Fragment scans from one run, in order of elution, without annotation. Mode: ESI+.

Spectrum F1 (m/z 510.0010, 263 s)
strong (>30%): 185.0952 190.1698 197.1356 239.0879 249.1456 249.1622 253.1876 297.1868 301.1854 327.1653 331.0803 338.1470 358.9615 359.2608 389.2364 411.2071 413.1538 419.2809 427.2802 433.9407 439.2776 454.2524 471.3119 491.2014 499.4824 507.2122 507.3081 508.2483

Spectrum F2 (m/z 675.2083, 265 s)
strong (>30%): 331.0819 332.0880
medium (5-30%): 187.1461 249.1711 313.1474 329.0605 329.1847 330.1433 333.1695 344.0647 349.2843 367.2092 377.2087 387.0828 387.1508 409.1233 411.1640 431.1751 490.2466 502.6123 506.2151 511.1110 512.1791 514.2861 525.3822 535.3542 549.2397 573.1237

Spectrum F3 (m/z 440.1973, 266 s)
strong (>30%): 177.1618 189.0913 203.1792 221.1930 239.1977 314.2283
medium (5-30%): 175.0283 179.1367 200.1579 204.1642 217.1987 240.2014 253.0736 253.7435 257.1143 257.2141 267.1710 283.0371 285.1212 286.2474 296.2325 306.2073 309.0692 313.2104 321.2196 381.1174 381.2453 429.0587

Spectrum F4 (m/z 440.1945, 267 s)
strong (>30%): 203.1791 221.1920 239.1965 314.2283
medium (5-30%): 183.1115 191.0616 202.1330 204.1818 211.0562 213.1310 215.0860 216.1065 221.1262 237.1643 246.0849 248.1311 252.1266 257.1499 269.1498 269.1720 295.1317 301.0094 308.9622 315.2320 328.2114 330.1603 353.2276 356.0960

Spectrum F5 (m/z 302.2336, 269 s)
strong (>30%): 258.0545 286.0475
medium (5-30%): 287.0486
weak (<5%): 225.0972 230.0556 259.0523

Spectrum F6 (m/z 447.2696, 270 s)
strong (>30%): 203.1851 221.1881 290.2109 308.2211 354.2185
medium (5-30%): 207.2129 211.1480 228.9497 239.1976 242.1636 249.1891 251.2179 262.2086 265.1393 267.1944 313.1812 323.0571 326.2346 327.0917 336.2340 341.2355 344.2329 351.0640 355.2380 372.2383 376.2551 401.2786 414.2617

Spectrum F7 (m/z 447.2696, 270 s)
strong (>30%): 203.1802 221.1884 239.1981 290.2083 308.2217 326.2289 354.2274 372.2363
medium (5-30%): 189.0500 204.1803 207.0616 210.1126 228.0846 231.1746 280.2204 291.2095 294.1092 309.2315 314.2329 327.2488 336.2174 337.2178 344.1082 345.2710 355.2356 373.2400 431.2151 447.2760

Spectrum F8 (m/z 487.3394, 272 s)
strong (>30%): 469.3282 487.3377
medium (5-30%): 175.1464 187.1101 187.1945 190.1695 194.1060 213.1149 213.1934 215.1522 219.1369 221.1329 223.1481 235.1037 251.1232 270.1180 275.1763 282.2113 370.2053 372.2743 405.2254 406.3166 409.0365 442.2250 461.3012 470.3411 485.2464 485.2845

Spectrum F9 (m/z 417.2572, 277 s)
strong (>30%): 203.1765 221.1878 239.1978
medium (5-30%): 177.0592 193.1225 207.1364 255.0607 255.2132 267.1783 269.1241 278.2065 279.0838 280.0667 296.0883 297.2346 302.0913 303.1304 305.1161 313.1171 315.1313 326.2526 344.1930 354.1491 355.0694 355.1816 375.2195 387.2053 415.2472

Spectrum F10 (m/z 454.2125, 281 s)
strong (>30%): 217.1932 235.2076 253.2154
medium (5-30%): 173.1369 176.1488 180.1487 182.0827 192.1124 193.1567 195.1141 197.1316 199.1127 239.0628 241.0007 255.2125 258.1466 268.9091 281.1735 282.1560 311.2067 323.1880 328.2427 340.2313 355.0774 359.2259 395.1595 406.9726 451.2513

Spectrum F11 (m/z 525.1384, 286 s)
strong (>30%): 284.0711 299.0572 312.0613 329.0638 331.0820 332.0840
medium (5-30%): 177.0854 256.0732 259.0425 271.0611 285.0687 287.0526 300.0556 311.0520 313.0670 314.0355 315.0462 316.0544 330.0662 345.0609 413.3036 437.2103 454.9406 489.2208 495.1201 496.1242 522.3088 523.3048

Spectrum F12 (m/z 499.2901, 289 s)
strong (>30%): 499.2844
medium (5-30%): 189.0875 189.1391 199.1456 203.0710 205.1055 205.1618 216.1615 217.1644 223.0686 257.2006 273.1501 307.2778 309.2221 310.1439 347.1768 353.2071 367.0888 369.1783 383.2052 425.0459 437.2802 449.2142 452.1816 493.2141 496.3545 497.2525 497.3240

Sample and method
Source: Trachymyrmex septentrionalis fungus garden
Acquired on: maXis
Sample: extract: dichloromethane/methanol; method: C18 reversed phase, ESI, maXis Q-TOF; material: fungus garden
Project: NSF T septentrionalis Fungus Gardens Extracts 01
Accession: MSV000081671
